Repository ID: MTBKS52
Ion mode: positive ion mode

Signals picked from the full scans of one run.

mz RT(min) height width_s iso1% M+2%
632.600 15.63 5.4e1 3 - -
182.964 15.63 4.9e1 12 - -
652.656 15.63 4.1e1 7 - -
676.663 15.63 4.1e1 5 - -
674.659 15.63 3.8e1 7 - -
520.473 15.63 3.1e1 4 - -
633.612 15.63 2.8e1 7 - -
666.687 15.63 2.8e1 8 - -
575.529 15.63 2.6e1 9 - -
114.013 15.63 2.6e1 16 - -
550.528 15.64 6.8e1 24 - -
535.497 15.64 2.6e1 8 - -
587.538 15.64 2.2e1 6 - -
624.638 15.64 4.9e1 15 - -
644.601 15.64 4.1e1 7 - -
655.596 15.64 1.7e1 4 - -
117.957 15.64 1.3e1 5 - -
504.459 15.64 1.3e1 3 - -
591.538 15.65 5.1e1 6 - -
621.605 15.65 3.6e1 11 - -
581.582 15.65 3.4e1 6 - -
532.486 15.65 3.0e1 10 - -
555.564 15.65 2.9e1 5 - -
273.166 15.65 1.9e1 7 - -
138.981 15.65 1.9e1 5 - -
544.484 15.65 1.8e1 10 - -
508.264 15.65 1.7e1 4 - -
338.342 15.66 6.7e1 9 - -
548.509 15.66 5.7e1 6 57 -
932.616 15.66 4.7e1 5 63 -
577.543 15.66 4.3e1 12 - -
678.684 15.66 4.0e1 8 - -
609.604 15.66 3.3e1 9 - -
547.499 15.66 2.5e1 11 - -
112.086 15.66 1.6e1 4 - -
594.587 15.67 6.2e1 6 49 -
590.564 15.67 5.5e1 4 - -
602.564 15.67 5.4e1 17 - -
660.644 15.67 4.8e1 4 - -
616.579 15.67 4.4e1 17 - -
512.508 15.67 4.4e1 7 - -
579.560 15.67 4.2e1 17 - -
617.575 15.67 2.8e1 5 - -
494.467 15.67 2.7e1 6 - -
556.570 15.67 2.3e1 6 - -
538.533 15.68 6.4e1 12 - -
571.388 15.68 4.9e1 4 - -
660.630 15.68 4.9e1 9 - -
638.647 15.68 4.8e1 7 - -
508.488 15.68 3.5e1 4 - -
520.480 15.68 3.3e1 6 - -
528.544 15.68 2.7e1 3 - -
600.548 15.68 2.6e1 4 - -
589.546 15.68 2.5e1 5 - -
529.245 15.68 2.4e1 8 - -
484.479 15.68 2.4e1 10 - -
694.694 15.68 2.2e1 8 - -
643.582 15.68 1.9e1 6 - -
700.680 15.68 1.8e1 4 - -
568.582 15.69 5.3e1 8 - -
630.598 15.69 4.2e1 7 - -
570.602 15.69 2.6e1 4 - -
587.521 15.69 2.2e1 7 - -
584.514 15.69 2.2e1 7 - -
492.460 15.69 1.7e1 6 - -
243.887 15.69 5.2e1 6 - -
662.645 15.69 4.9e1 6 - -
186.984 15.69 4.7e1 6 - -
534.491 15.69 4.2e1 5 - -
672.640 15.69 3.5e1 11 - -
637.646 15.69 3.1e1 7 - -
677.681 15.69 1.9e1 3 - -
661.435 15.69 1.5e1 3 - -
559.492 15.69 1.5e1 4 - -
647.623 15.70 3.1e1 6 - -
642.589 15.70 2.9e1 5 - -
625.640 15.70 2.1e1 6 - -
158.965 15.70 1.5e1 3 - -
554.562 15.71 6.3e1 10 - -
596.613 15.71 5.5e1 4 - -
522.498 15.71 5.1e1 9 - -
652.651 15.71 4.7e1 4 - -
563.526 15.71 2.7e1 9 - -
504.454 15.71 1.5e1 5 - -
586.523 15.72 4.1e1 7 - -
623.615 15.72 3.8e1 4 - -
635.621 15.72 2.9e1 5 - -
482.470 15.72 2.3e1 10 - -
716.702 15.72 2.2e1 6 - -
500.515 15.72 1.9e1 5 - -
722.632 15.72 1.8e1 3 - -
732.732 15.72 1.6e1 3 - -
865.464 15.72 1.6e1 6 - -
102.126 15.72 1.4e1 4 - -
590.554 15.73 6.6e1 6 - -
560.511 15.73 3.7e1 4 - -
939.582 15.73 3.6e1 4 - -
649.641 15.73 3.4e1 4 - -
568.443 15.73 3.2e1 6 - -
689.664 15.73 2.4e1 16 - -
615.549 15.73 2.2e1 7 - -
478.431 15.73 1.3e1 8 - -
566.555 15.74 6.5e1 3 - -
542.561 15.74 3.4e1 5 - -
541.544 15.74 3.3e1 9 - -
628.574 15.74 3.3e1 8 - -
702.683 15.74 2.9e1 6 - -
700.668 15.74 2.8e1 6 - -
527.527 15.74 2.7e1 3 - -
688.667 15.74 2.6e1 4 - -
101.508 15.74 1.9e1 4 - -
671.638 15.74 1.9e1 6 - -
610.625 15.75 4.9e1 6 - -
579.554 15.75 3.9e1 5 - -
661.634 15.75 3.6e1 4 - -
471.328 15.75 2.2e1 7 - -
685.620 15.75 1.5e1 5 - -
721.721 15.75 1.4e1 4 - -
554.557 15.75 6.4e1 11 - -
596.598 15.75 5.5e1 6 50 -
616.567 15.75 4.3e1 4 - -
573.399 15.75 4.2e1 5 - -
686.650 15.75 3.2e1 6 - -
601.548 15.75 3.1e1 8 - -
165.989 15.75 2.1e1 5 - -
528.532 15.75 2.0e1 4 - -
643.595 15.75 1.9e1 3 - -
273.163 15.75 1.9e1 6 - -
103.960 15.75 1.8e1 3 - -
717.702 15.75 1.6e1 9 - -
499.503 15.75 1.5e1 8 - -
141.985 15.76 5.2e1 5 - -
581.578 15.76 4.0e1 5 - -
182.962 15.76 3.3e1 27 - -
520.484 15.76 3.1e1 4 - -
677.670 15.76 2.9e1 3 - -
518.463 15.76 2.4e1 3 - -
245.877 15.76 2.4e1 9 - -
659.630 15.76 2.2e1 12 - -
928.241 15.76 1.8e1 5 - -
524.513 15.77 5.8e1 11 - -
485.335 15.77 5.2e1 3 - -
602.557 15.77 4.5e1 6 - -
605.576 15.77 4.5e1 23 - -
413.262 15.77 3.3e1 5 - -
629.579 15.77 2.3e1 5 - -
584.607 15.77 2.2e1 5 - -
607.593 15.78 3.7e1 3 - -
680.677 15.78 3.5e1 5 - -
406.332 15.78 3.1e1 6 - -
570.588 15.78 3.1e1 6 - -
506.470 15.78 2.8e1 3 - -
549.511 15.78 2.4e1 4 - -
354.190 15.78 2.4e1 2 - -
720.732 15.78 2.4e1 4 - -
486.505 15.78 1.7e1 5 - -
704.696 15.79 2.8e1 7 - -
611.617 15.79 2.4e1 5 - -
524.404 15.79 1.7e1 4 - -
648.630 15.80 6.5e1 11 - -
588.535 15.80 5.0e1 6 - -
397.214 15.80 4.8e1 2 - -
567.565 15.80 4.5e1 20 - -
652.660 15.80 4.5e1 7 - -
145.957 15.80 3.0e1 10 - -
615.559 15.80 2.2e1 6 - -
708.730 15.80 1.5e1 6 - -
494.469 15.80 3.0e1 8 - -
744.705 15.80 2.1e1 4 - -
540.544 15.81 5.9e1 46 - -
662.656 15.81 4.5e1 10 - -
684.630 15.81 2.4e1 4 - -
561.518 15.81 2.4e1 9 - -
544.482 15.81 2.3e1 4 - -
714.687 15.81 1.9e1 4 - -
165.985 15.81 1.5e1 5 - -
588.544 15.82 5.1e1 12 - -
508.468 15.82 4.2e1 4 - -
583.588 15.82 3.9e1 14 - -
581.569 15.82 3.9e1 4 - -
551.531 15.82 3.5e1 25 - -
498.496 15.82 3.0e1 7 50 -
525.514 15.82 2.7e1 4 - -
726.686 15.82 1.6e1 3 - -
624.632 15.83 5.8e1 11 - -
658.620 15.83 4.3e1 13 - -
591.561 15.83 4.0e1 14 - -
617.575 15.83 3.9e1 5 - -
647.630 15.83 3.0e1 12 - -
701.671 15.83 1.9e1 4 - -
504.445 15.83 1.3e1 3 - -
676.676 15.84 4.7e1 6 - -
690.679 15.84 4.1e1 13 - -
563.531 15.84 3.5e1 7 - -
666.676 15.84 3.5e1 8 - -
537.516 15.84 3.2e1 5 - -
146.982 15.84 3.0e1 13 - -
677.660 15.84 2.8e1 3 - -
555.563 15.84 2.6e1 3 - -
229.137 15.84 2.1e1 4 - -
